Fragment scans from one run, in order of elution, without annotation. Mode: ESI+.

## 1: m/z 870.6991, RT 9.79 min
{"peakList": [[183.0658, 9], [261.2228, 3], [263.2370, 3], [570.4576, 6], [571.4685, 31], [572.4750, 68], [573.4804, 98], [574.4918, 32], [575.4940, 36], [597.4866, 11], [598.4899, 27], [599.4971, 55], [600.5060, 27], [601.5093, 38], [602.5203, 3], [603.5271, 4], [793.6167, 10], [810.6440, 4], [835.7073, 9], [852.7140, 4], [853.7189, 100], [867.9663, 4]]}

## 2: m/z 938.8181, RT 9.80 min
{"peakList": [[88.0782, 1], [88.1133, 16], [321.1653, 1], [549.4810, 1], [575.5165, 2], [577.5162, 11], [639.4927, 1], [921.7490, 1], [938.8101, 100]]}

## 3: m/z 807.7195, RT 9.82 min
{"peakList": [[184.0727, 100], [185.0757, 13], [521.4523, 6], [522.4449, 4], [534.4575, 4], [535.4719, 6], [536.4688, 6], [575.4882, 4], [790.6808, 3], [807.7132, 84]]}

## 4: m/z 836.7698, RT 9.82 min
{"peakList": [[88.1129, 26], [184.0720, 10], [491.4440, 2], [551.5033, 6], [605.5573, 2], [651.5288, 10], [653.6022, 9], [734.5814, 3], [735.5750, 6], [777.5948, 16], [833.9466, 2], [834.0066, 2], [836.7603, 100]]}

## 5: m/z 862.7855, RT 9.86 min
{"peakList": [[88.1136, 21], [184.0715, 1], [196.0978, 1], [197.0796, 1], [235.0957, 6], [549.4752, 1], [549.5035, 1], [551.5058, 2], [575.5054, 1], [577.5195, 2], [582.4727, 1], [603.5286, 1], [761.5707, 1], [845.6976, 1], [847.6611, 1], [859.9170, 1], [862.7786, 100]]}

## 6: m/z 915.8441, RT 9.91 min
{"peakList": [[88.1133, 100], [89.1169, 11], [281.0490, 3], [355.0764, 7], [371.1000, 6], [372.1083, 3], [849.6936, 5]]}

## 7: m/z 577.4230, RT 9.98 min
{"peakList": [[109.1085, 2], [121.1035, 2], [135.1215, 2], [154.0598, 2], [161.1347, 1], [163.1521, 1], [165.1630, 1], [169.0868, 1], [175.1499, 1], [177.1637, 2], [181.0852, 2], [197.0805, 30], [213.0920, 1], [231.2093, 3], [237.1133, 7], [261.1114, 1], [275.1434, 1], [303.1530, 2], [325.2865, 2], [399.2551, 2], [413.2525, 3], [481.3158, 2], [495.3408, 1], [545.4010, 4], [559.4189, 6], [577.4199, 100]]}

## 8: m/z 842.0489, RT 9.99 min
{"peakList": [[88.1121, 19], [89.1179, 29], [123.1194, 17], [146.9826, 9], [184.0731, 100], [507.4322, 34], [533.4703, 26], [750.7252, 47], [768.7141, 85], [823.8497, 11], [842.0475, 22]]}

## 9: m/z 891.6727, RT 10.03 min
{"peakList": [[88.1133, 13], [89.1142, 1], [102.1293, 1], [576.5164, 1], [825.6935, 1], [875.7073, 2], [891.6832, 100]]}

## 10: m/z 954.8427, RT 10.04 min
{"peakList": [[60.0832, 1], [88.1135, 1], [100.1140, 2], [101.1158, 1], [102.1285, 15], [223.0598, 1], [281.0467, 1], [282.0446, 1], [355.0788, 2], [356.0688, 1], [371.1027, 1], [430.0806, 1], [431.0784, 1], [446.1189, 1], [447.1210, 1], [609.5217, 1], [626.5233, 1], [629.5102, 1], [847.5265, 1], [877.5816, 1], [937.7719, 1], [951.7720, 1], [954.8383, 100]]}

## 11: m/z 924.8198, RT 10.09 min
{"peakList": [[339.2861, 3], [575.4943, 6], [576.5049, 16], [577.5071, 18], [578.5157, 17], [579.5181, 11], [599.4982, 12], [600.5032, 29], [601.5100, 34], [602.5200, 16], [603.5220, 19], [623.5018, 6], [624.5025, 21], [625.5115, 42], [626.5197, 59], [627.5241, 73], [628.5333, 6], [629.5461, 5], [649.5043, 3], [650.5180, 7], [651.5194, 11], [652.5337, 5], [653.5396, 7], [889.7471, 7], [907.7627, 100]]}

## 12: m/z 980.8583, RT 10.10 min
{"peakList": [[88.1150, 1], [100.1128, 1], [102.1291, 13], [281.0528, 1], [291.2289, 1], [355.0715, 2], [356.0569, 1], [356.0764, 1], [429.0897, 1], [430.0854, 1], [601.5175, 6], [634.5055, 1], [647.5123, 2], [649.5034, 1], [649.5362, 2], [655.4778, 1], [655.4999, 1], [945.7801, 1], [946.7857, 1], [946.8190, 1], [963.6852, 1], [963.7198, 5], [963.7715, 2], [980.8505, 100]]}

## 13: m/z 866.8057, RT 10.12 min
{"peakList": [[88.1138, 9], [88.1236, 1], [89.1178, 1], [102.1289, 5], [184.0740, 2], [262.2520, 7], [313.2691, 2], [519.4727, 3], [520.4759, 1], [520.4952, 1], [521.4883, 4], [538.4822, 1], [548.4700, 1], [551.5065, 12], [579.5175, 2], [593.5096, 6], [595.5175, 1], [595.5330, 1], [610.5724, 1], [610.5891, 5], [610.6240, 2], [621.4681, 1], [624.4977, 5], [683.6450, 2], [779.5842, 1], [849.6991, 2], [849.7184, 3], [863.9586, 2], [866.8151, 100]]}

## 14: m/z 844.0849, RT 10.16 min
{"peakList": [[88.1160, 8], [184.0707, 100], [752.7271, 44], [825.8253, 46], [844.0768, 16]]}

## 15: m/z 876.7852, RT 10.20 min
{"peakList": [[574.4948, 2], [575.4943, 6], [576.5014, 14], [577.5062, 20], [578.5111, 16], [579.5173, 11], [580.5275, 2], [581.5208, 1], [600.5038, 2], [601.5086, 6], [602.5120, 11], [603.5189, 11], [604.5296, 4], [605.5363, 4], [841.7311, 1], [858.7469, 1], [859.7547, 11], [876.7791, 100]]}

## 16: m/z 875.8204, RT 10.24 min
{"peakList": [[574.4870, 5], [575.5013, 57], [576.5049, 100], [577.5152, 40], [578.5198, 65], [579.5235, 5], [580.5270, 3], [600.5032, 4], [601.5154, 33], [602.5202, 66], [603.5297, 16], [604.5361, 31], [840.7463, 3], [858.7582, 28]]}

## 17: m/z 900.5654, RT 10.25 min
{"peakList": [[263.2354, 3], [575.5010, 3], [576.5051, 6], [577.5090, 6], [599.5017, 23], [600.5049, 63], [601.5123, 100], [602.5203, 83], [603.5246, 89], [604.5347, 12], [605.5395, 12], [626.5200, 6], [627.5244, 7], [865.7498, 9], [882.7617, 7], [883.7627, 76], [897.9058, 5]]}

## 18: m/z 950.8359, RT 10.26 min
{"peakList": [[293.2269, 4], [311.2360, 7], [312.2386, 5], [313.2462, 5], [339.2888, 7], [340.2920, 5], [601.5197, 9], [602.5179, 9], [603.5322, 52], [604.5356, 100], [605.5386, 98], [625.5100, 5], [627.5306, 5], [629.5388, 4], [649.5131, 15], [650.5186, 49], [651.5251, 74], [652.5428, 5], [653.5449, 14], [677.5416, 4], [933.7757, 57]]}

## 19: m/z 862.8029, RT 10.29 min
{"peakList": [[561.4869, 13], [562.4899, 41], [563.4982, 100], [564.5052, 71], [565.5061, 82], [566.5240, 5], [567.5226, 4], [573.4896, 4], [574.4946, 12], [575.4989, 38], [576.5054, 42], [577.5080, 64], [578.5194, 8], [579.5231, 8], [587.5009, 10], [588.5073, 39], [589.5120, 77], [590.5226, 17], [591.5267, 27], [593.5511, 3], [601.5217, 7], [602.5207, 23], [603.5251, 38], [605.5447, 7], [827.7507, 6], [845.7466, 31], [860.0433, 3]]}

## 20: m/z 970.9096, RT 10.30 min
{"peakList": [[88.1134, 100], [89.1154, 4], [102.1287, 21], [184.0731, 4], [575.5109, 4], [845.5344, 5], [905.6391, 5]]}

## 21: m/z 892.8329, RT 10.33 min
{"peakList": [[88.1137, 22], [547.5059, 11], [595.5010, 2], [647.5032, 1], [875.7432, 3], [889.9802, 1], [892.8260, 100]]}

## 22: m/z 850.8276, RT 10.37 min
{"peakList": [[549.4868, 11], [550.4920, 25], [551.4984, 45], [552.5067, 50], [553.5098, 52], [575.5038, 31], [576.5067, 87], [577.5099, 100], [578.5223, 25], [579.5256, 29], [604.5395, 3], [605.5405, 4], [833.7477, 7], [848.0578, 3]]}

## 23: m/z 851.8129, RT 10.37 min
{"peakList": [[549.4826, 4], [550.4901, 13], [551.4960, 30], [552.5035, 46], [553.5096, 43], [554.5127, 32], [575.5032, 10], [576.5078, 46], [577.5101, 100], [578.5155, 97], [579.5236, 21], [580.5290, 17], [834.7529, 6]]}

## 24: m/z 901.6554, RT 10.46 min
{"peakList": [[263.2384, 4], [576.5072, 4], [577.5206, 9], [578.5229, 15], [599.5034, 21], [600.5074, 36], [601.5186, 72], [602.5217, 100], [603.5341, 59], [604.5372, 83], [605.5502, 5], [606.5521, 9], [627.5335, 8], [628.5387, 16], [630.5516, 3], [866.7677, 9], [884.7779, 57], [898.9232, 5]]}

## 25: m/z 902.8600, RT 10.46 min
{"peakList": [[575.5023, 3], [577.5167, 4], [578.5235, 5], [579.5252, 5], [599.5042, 4], [600.5073, 12], [601.5162, 31], [602.5231, 46], [603.5313, 100], [604.5388, 36], [605.5425, 43], [607.5561, 3], [628.5389, 5], [629.5446, 10], [867.7736, 5], [885.7833, 33], [899.9221, 3]]}

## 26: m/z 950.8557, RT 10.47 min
{"peakList": [[293.2269, 3], [311.2382, 7], [603.5342, 12], [605.5506, 100], [623.5034, 9], [629.5472, 7], [649.5178, 24], [651.5334, 26], [677.5481, 9], [933.7905, 22]]}

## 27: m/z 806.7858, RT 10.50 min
{"peakList": [[184.0739, 56], [507.4792, 7], [509.4930, 81], [533.4938, 100], [535.5097, 62], [537.5253, 23], [547.4721, 30], [549.4870, 4], [561.5247, 80], [563.5418, 10], [575.5044, 12], [789.7322, 17], [789.8478, 3]]}

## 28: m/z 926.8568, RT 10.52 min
{"peakList": [[203.1796, 4], [287.2368, 4], [289.2527, 4], [297.2579, 3], [313.2706, 6], [315.2698, 8], [339.2898, 7], [341.3038, 6], [536.6141, 4], [551.4990, 13], [577.5178, 57], [579.5349, 19], [580.5376, 11], [581.5423, 9], [597.4858, 3], [599.5031, 10], [601.5200, 11], [603.5352, 61], [605.5497, 43], [625.5180, 60], [627.5351, 97], [629.5496, 48], [631.5648, 8], [653.5493, 73], [655.5637, 3], [891.7775, 10], [909.7894, 100], [923.8581, 5]]}

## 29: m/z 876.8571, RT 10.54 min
{"peakList": [[239.2370, 3], [265.2527, 7], [339.2896, 4], [549.4865, 4], [575.5023, 16], [577.5162, 100], [578.5258, 4], [578.9070, 5], [579.0936, 6], [579.5237, 6], [603.5314, 82], [605.5437, 13], [859.7726, 17], [874.0013, 4]]}

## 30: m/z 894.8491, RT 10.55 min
{"peakList": [[59.0632, 1], [88.1130, 17], [184.0732, 1], [311.2388, 1], [549.5252, 13], [552.4832, 1], [577.5038, 1], [577.5219, 2], [578.5118, 1], [578.5285, 2], [595.5080, 1], [609.5173, 1], [609.5436, 1], [621.4943, 1], [623.4994, 1], [635.5154, 1], [637.5373, 1], [649.5115, 2], [793.6000, 1], [807.5731, 3], [829.6667, 1], [834.7625, 1], [877.7132, 1], [877.7624, 2], [891.9583, 1], [894.8414, 100]]}

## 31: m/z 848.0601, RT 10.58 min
{"peakList": [[59.0616, 3], [88.1138, 18], [102.1337, 6], [184.0697, 26], [547.4692, 5], [547.5286, 39], [548.5099, 5], [548.5348, 10], [549.4868, 17], [549.5364, 39], [550.4914, 100], [550.5311, 36], [562.4796, 35], [562.5214, 15], [562.5449, 5], [565.5248, 15], [573.5008, 40], [573.5228, 10], [574.4879, 65], [574.5158, 73], [575.5070, 65], [575.5464, 15], [576.5123, 42], [576.5587, 37], [577.5063, 5], [588.5499, 45], [602.5264, 43], [760.5588, 17], [760.6005, 48], [761.5820, 29], [830.7408, 42], [830.7804, 6]]}

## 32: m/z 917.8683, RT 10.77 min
{"peakList": [[264.2710, 11], [265.2750, 6], [588.5048, 4], [590.5356, 6], [592.5373, 5], [594.5590, 6], [601.4915, 6], [601.5197, 15], [602.5217, 54], [603.5273, 12], [603.5475, 15], [604.5362, 42], [606.5569, 5], [614.6269, 4], [615.5442, 5], [615.6163, 6], [616.5385, 21], [617.5473, 57], [618.5532, 100], [619.5600, 31], [620.5668, 60], [630.5609, 4], [632.6465, 4], [633.6174, 4], [635.6534, 5], [644.5671, 8], [646.5806, 9], [899.8942, 88], [900.8034, 16], [900.8207, 6], [914.8563, 8], [914.9331, 7]]}

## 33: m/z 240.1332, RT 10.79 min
{"peakList": [[84.0741, 6], [84.0833, 22], [85.0404, 84], [127.0889, 100], [149.0242, 29], [180.9810, 45], [195.1216, 19], [198.0886, 5], [212.1825, 15], [223.1145, 20], [240.1340, 100]]}

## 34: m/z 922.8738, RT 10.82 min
{"peakList": [[59.0644, 1], [60.0714, 1], [88.1140, 5], [184.0725, 1], [185.1400, 1], [263.2417, 1], [311.2390, 4], [313.2802, 1], [339.2964, 1], [575.4935, 3], [575.5115, 3], [576.5374, 3], [577.5215, 28], [577.5619, 6], [591.5667, 4], [593.5466, 2], [601.5262, 2], [606.5757, 1], [608.5779, 2], [623.5081, 8], [623.5628, 2], [625.5154, 3], [649.5226, 10], [651.5363, 5], [677.5377, 2], [778.6078, 2], [835.6161, 5], [837.6573, 2], [837.6848, 8], [862.8222, 2], [887.7422, 1], [905.7692, 7], [905.8194, 1], [919.9667, 2], [922.8644, 100]]}

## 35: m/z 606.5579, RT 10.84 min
{"peakList": [[67.0582, 1], [88.1131, 2], [95.0939, 1], [184.0774, 1], [216.1839, 1], [280.1736, 1], [571.3221, 1], [606.5518, 100]]}

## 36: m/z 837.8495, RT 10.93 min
{"peakList": [[537.5241, 22], [538.5267, 42], [563.5398, 47], [564.5427, 100], [565.5543, 4], [566.5596, 8], [577.5186, 7], [578.5224, 16], [778.6087, 6], [820.7796, 19]]}

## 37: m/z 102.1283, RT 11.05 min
{"peakList": [[58.0683, 11], [60.0477, 32], [60.0845, 48], [72.0828, 2], [74.0982, 8], [102.1297, 100]]}

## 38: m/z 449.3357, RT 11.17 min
{"peakList": [[59.0623, 35], [88.1155, 5], [102.1270, 2], [449.3410, 100]]}

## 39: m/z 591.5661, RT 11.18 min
{"peakList": [[71.0834, 1], [85.1011, 1], [88.1096, 1], [99.1213, 1], [165.0901, 1], [247.2412, 1], [291.2299, 1], [533.3344, 2], [574.3688, 4], [574.4141, 1], [574.4255, 2], [591.5676, 100]]}

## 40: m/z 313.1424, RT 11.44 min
{"peakList": [[65.0421, 4], [88.1137, 3], [91.0556, 71], [105.0298, 6], [149.0235, 100], [205.0854, 32], [239.0745, 5], [269.0362, 12], [296.1952, 7], [313.1460, 43]]}

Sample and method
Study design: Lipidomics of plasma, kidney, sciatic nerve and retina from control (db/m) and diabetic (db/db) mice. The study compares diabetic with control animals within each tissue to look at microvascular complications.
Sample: run type: pooled QC
Data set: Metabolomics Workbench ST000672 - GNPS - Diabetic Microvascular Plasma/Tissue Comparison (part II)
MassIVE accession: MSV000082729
